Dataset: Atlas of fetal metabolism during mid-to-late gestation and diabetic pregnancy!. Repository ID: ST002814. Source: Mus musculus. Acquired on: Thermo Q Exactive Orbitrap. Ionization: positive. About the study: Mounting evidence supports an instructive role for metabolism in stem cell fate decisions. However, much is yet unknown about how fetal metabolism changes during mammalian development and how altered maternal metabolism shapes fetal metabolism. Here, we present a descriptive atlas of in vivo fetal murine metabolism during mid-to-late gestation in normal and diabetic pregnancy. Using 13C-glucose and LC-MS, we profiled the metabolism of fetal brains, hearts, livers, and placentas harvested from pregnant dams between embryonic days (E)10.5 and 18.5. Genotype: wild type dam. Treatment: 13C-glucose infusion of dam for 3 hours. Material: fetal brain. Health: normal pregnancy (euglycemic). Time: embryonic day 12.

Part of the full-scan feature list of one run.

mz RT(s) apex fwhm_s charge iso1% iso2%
212.0567 24 3.0e4 34 - - -
155.1173 24 6.8e3 57 - - -
104.0824 24 5.5e3 61 - - -
140.0702 31 5.0e3 27 - - -
312.1428 31 4.4e3 34 - - -
224.0907 31 4.2e3 27 - - -
212.1386 35 1.6e4 24 - - -
472.2067 35 6.7e3 57 - - -
195.1125 35 4.6e3 34 - - -
294.1323 35 4.4e3 30 - - -
215.1381 35 4.3e3 13 - - -
212.1292 38 4.8e4 41 - - -
570.4550 38 4.9e3 37 - - -
208.0009 38 4.8e3 57 - - -
134.0807 41 5.6e3 41 - - -
234.0366 45 6.2e3 47 - - -
230.1168 45 4.8e3 17 - - -
139.0862 45 4.3e3 31 - - -
89.0712 48 5.1e3 17 - - -
166.0494 48 4.6e3 24 - - -
118.0818 48 4.4e3 17 - - -
262.1233 51 4.8e3 64 - - -
468.3873 51 4.2e3 31 - - -
171.1850 55 1.0e4 61 - - -
234.0883 55 7.9e3 21 - - -
253.0582 55 6.1e3 44 - - -
268.1532 55 5.1e3 64 - - -
421.1716 55 4.7e3 44 - - -
254.1490 58 5.6e3 48 - - -
167.0810 58 5.0e3 37 - - -
190.1432 58 4.8e3 41 - - -
142.0261 58 4.8e3 27 - - -
427.1524 58 4.7e3 41 - - -
129.0907 58 4.5e3 27 - - -
166.0640 58 4.4e3 24 - - -
194.1284 58 4.4e3 51 - - -
370.1845 62 6.2e3 44 - - -
199.0960 62 5.7e3 57 - - -
515.9853 62 5.6e3 61 - - -
204.1590 62 5.3e3 64 - - -
